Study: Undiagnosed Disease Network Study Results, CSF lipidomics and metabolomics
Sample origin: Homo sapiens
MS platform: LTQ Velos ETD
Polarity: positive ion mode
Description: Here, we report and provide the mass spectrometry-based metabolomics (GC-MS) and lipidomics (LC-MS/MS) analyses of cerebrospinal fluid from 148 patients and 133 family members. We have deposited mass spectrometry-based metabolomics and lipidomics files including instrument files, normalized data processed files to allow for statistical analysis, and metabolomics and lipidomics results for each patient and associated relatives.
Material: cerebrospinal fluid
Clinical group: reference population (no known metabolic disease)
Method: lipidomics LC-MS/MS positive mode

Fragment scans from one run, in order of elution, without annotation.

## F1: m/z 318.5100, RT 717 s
M/Z Relative
95.068 22.3
109.105 15.5
111.089 5.4
121.098 7.9
123.140 15.6
135.099 10.6
137.155 14.9
149.183 9.0
151.180 11.6
165.206 8.2
175.152 6.2
179.170 5.7
205.258 7.6
219.212 6.9
235.211 7.4
249.214 10.3
263.224 13.7
301.267 100.0

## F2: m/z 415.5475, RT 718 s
M/Z Relative
115.055 100.0
116.035 9.1
172.094 4.9

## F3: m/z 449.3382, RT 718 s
M/Z Relative
142.159 8.8
169.132 8.4
290.178 17.7
291.102 15.1
309.195 8.0
315.353 7.1
335.135 10.1
387.276 7.1
389.057 45.2
391.211 16.4
393.236 22.0
394.324 6.8
405.122 8.3
413.314 18.7
417.420 7.3
431.215 100.0
432.125 25.7
440.512 10.1

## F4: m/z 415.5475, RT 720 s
M/Z Relative
115.020 100.0
116.045 2.1
172.119 3.5

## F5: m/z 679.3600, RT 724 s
M/Z Relative
361.067 5.8
391.299 3.6
445.307 3.8
559.244 4.4
591.241 4.2
593.961 13.4
594.804 3.6
597.270 6.0
616.176 4.9
617.341 7.4
619.143 26.5
621.327 18.9
635.310 9.6
641.236 3.8
643.048 4.4
660.788 9.5
661.502 40.9
662.526 100.0

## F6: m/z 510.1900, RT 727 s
M/Z Relative
223.053 3.4
237.080 100.0
238.081 31.9
239.077 73.4
313.096 3.4
454.127 3.0
510.189 3.7

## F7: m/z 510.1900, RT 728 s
M/Z Relative
237.052 12.4
238.049 6.1
239.021 12.9
454.193 2.7
460.290 5.8
461.115 100.0

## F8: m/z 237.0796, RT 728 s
M/Z Relative
95.109 3.4
104.144 25.1
105.024 5.3
109.116 8.3
121.134 4.4
137.170 3.8
160.097 2.2
171.096 2.5
179.077 16.3
195.164 6.6
201.177 15.4
209.060 5.6
219.107 100.0
220.065 10.7
235.114 2.2

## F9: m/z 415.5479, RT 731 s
M/Z Relative
115.049 100.0
116.005 3.3
172.192 13.1
397.290 3.0

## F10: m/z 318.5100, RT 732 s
M/Z Relative
99.106 22.1
112.080 17.2
115.096 8.6
141.170 10.7
143.144 18.5
157.075 28.6
169.071 13.4
203.109 10.0
230.270 16.9
233.237 9.1
243.196 8.6
246.270 8.7
262.245 14.0
274.256 10.7
282.314 21.2
300.366 42.3
301.176 100.0
309.763 14.9

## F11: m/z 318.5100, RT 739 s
M/Z Relative
95.120 100.0
107.089 36.3
110.142 44.9
111.148 67.0
113.122 28.2
204.093 35.7
278.347 32.0

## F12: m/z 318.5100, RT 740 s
M/Z Relative
97.123 10.4
99.077 21.8
108.083 6.6
109.085 6.7
143.155 14.5
147.170 10.7
157.113 47.4
165.150 8.5
169.162 11.8
183.148 7.4
189.172 7.3
191.120 9.6
243.028 18.2
259.072 11.8
261.105 9.1
276.997 8.1
300.284 20.9
301.138 100.0

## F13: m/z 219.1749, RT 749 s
M/Z Relative
57.045 24.0
95.133 4.4
107.085 2.4
123.070 4.4
135.144 8.1
137.037 2.6
145.071 2.9
159.062 34.9
161.071 16.8
163.120 100.0
173.125 11.5
175.170 5.1
175.968 3.2
177.151 27.9
178.098 4.7
191.156 12.4
201.122 39.2
219.173 84.0

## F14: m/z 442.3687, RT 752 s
M/Z Relative
311.151 10.3
312.221 8.9
313.252 21.3
330.291 8.5
357.221 53.8
358.120 11.1
368.291 9.3
369.171 19.5
382.303 33.2
383.071 9.4
384.206 28.7
385.111 14.3
399.286 19.6
406.480 11.6
407.260 11.8
424.342 100.0
425.285 52.6
433.337 8.7

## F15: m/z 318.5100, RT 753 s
M/Z Relative
96.125 8.5
97.113 16.1
99.075 18.7
101.093 9.1
141.176 6.3
143.101 18.9
157.121 33.2
169.173 16.3
171.116 7.8
221.265 5.9
243.161 13.6
257.185 7.6
258.149 12.3
259.096 9.8
260.307 14.8
263.268 6.5
300.311 43.8
301.139 100.0

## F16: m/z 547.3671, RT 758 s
M/Z Relative
210.159 69.6
227.187 13.7
417.182 5.8
459.349 5.8
461.991 4.2
473.400 3.7
484.554 4.2
487.114 19.7
488.664 6.2
489.341 6.7
491.313 6.7
503.058 4.2
503.927 6.0
511.289 4.3
512.412 4.0
529.274 59.4
530.376 100.0
538.369 4.3

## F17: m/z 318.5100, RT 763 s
M/Z Relative
97.068 16.4
99.077 22.3
111.121 31.5
125.166 7.2
143.144 4.8
157.097 42.9
169.111 14.6
189.933 5.2
191.043 9.3
233.047 8.5
243.085 6.6
255.287 10.7
258.158 6.9
259.163 6.2
261.139 11.3
273.192 5.7
283.161 9.5
301.122 100.0

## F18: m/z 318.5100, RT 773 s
M/Z Relative
99.123 14.2
109.127 16.3
111.144 11.4
115.137 10.2
124.954 7.7
127.157 13.2
157.163 41.5
164.933 11.8
169.162 9.7
191.221 15.6
203.211 7.8
213.148 8.8
233.016 8.1
243.127 12.4
258.101 7.6
283.245 10.4
300.271 35.4
301.284 100.0

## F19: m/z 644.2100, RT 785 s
M/Z Relative
223.082 12.4
225.025 4.1
355.086 7.7
357.059 15.1
371.167 18.2
372.091 11.9
373.071 23.9
445.063 4.9
447.143 14.0
459.235 4.4
559.280 7.9
584.293 5.5
586.228 5.0
593.796 9.4
595.112 100.0
609.318 11.0
626.159 7.2
627.449 40.6

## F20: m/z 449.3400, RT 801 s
M/Z Relative
141.155 24.5
142.105 22.3
289.223 12.5
290.186 15.3
291.254 34.0
295.172 18.1
307.200 13.3
309.355 17.1
361.313 21.2
389.092 50.1
389.862 13.4
390.932 25.8
405.304 12.1
413.158 25.8
414.260 12.8
416.450 43.6
431.360 100.0
432.206 35.6

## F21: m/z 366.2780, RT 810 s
M/Z Relative
85.090 2.2
89.014 4.9
121.022 100.0
211.151 27.4
229.204 15.0
348.209 3.2

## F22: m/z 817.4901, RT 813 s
M/Z Relative
265.053 2.7
282.994 100.0
535.432 28.6
547.260 2.5
557.431 26.7
575.454 4.8
799.515 2.9
817.490 3.9

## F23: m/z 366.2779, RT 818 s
M/Z Relative
85.122 3.6
121.013 100.0
209.198 5.1
211.180 23.8
223.066 2.5
229.241 17.7
278.327 2.8
279.281 2.6
306.368 7.1
307.203 5.5
308.034 2.9
309.048 4.4
322.975 2.8
324.245 3.4
330.230 4.3
331.200 3.7
348.243 29.7
349.169 16.7

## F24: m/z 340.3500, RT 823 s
M/Z Relative
111.081 2.7
123.124 2.3
157.136 2.4
164.205 2.4
178.184 2.2
192.211 2.8
213.231 3.1
227.218 3.6
228.252 2.2
241.259 3.9
242.285 2.3
256.305 2.9
283.255 3.1
303.312 3.6
304.368 33.0
305.320 47.9
322.372 59.1
323.339 100.0

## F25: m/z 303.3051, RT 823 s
M/Z Relative
81.091 25.2
95.075 31.5
109.120 26.2
121.069 49.1
123.108 25.8
135.104 100.0
137.088 17.2
149.116 97.4
163.165 78.0
177.145 54.4
191.182 46.9
205.198 40.1
207.206 25.3
219.224 41.1
221.227 27.7
233.209 38.1
247.228 41.2
261.226 17.9

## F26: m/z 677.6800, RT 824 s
M/Z Relative
322.397 3.7
323.389 2.4
338.387 59.6
339.348 100.0
340.346 56.0

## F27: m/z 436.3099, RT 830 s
M/Z Relative
98.975 3.8
376.290 100.0
394.300 18.4
436.311 86.1

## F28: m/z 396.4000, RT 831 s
M/Z Relative
157.992 15.5
160.007 64.3
172.007 73.5
174.022 26.4
176.002 15.1
186.023 100.0
188.037 13.8
200.038 55.8
214.055 30.3
228.068 23.9
242.087 30.0
256.101 34.3
270.116 29.9
284.133 26.3
298.147 37.9
312.163 19.6
360.313 23.2
378.324 24.8

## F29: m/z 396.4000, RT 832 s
M/Z Relative
171.952 40.6
186.128 48.4
228.158 25.3
242.236 48.4
256.149 66.7
265.137 24.0
284.047 72.1
298.162 84.0
309.238 27.4
311.140 22.1
312.082 41.6
337.247 39.3
338.147 28.9
354.425 27.5
360.335 67.3
361.319 30.8
378.243 97.2
379.225 100.0

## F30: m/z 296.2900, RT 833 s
M/Z Relative
97.058 2.1
114.130 2.2
123.149 4.0
135.139 3.3
142.154 2.5
163.156 3.2
170.100 5.2
184.207 4.4
191.226 2.3
198.146 4.5
212.265 3.7
226.271 4.8
237.148 2.3
240.294 3.9
254.194 3.0
261.266 56.4
278.156 8.4
279.267 100.0
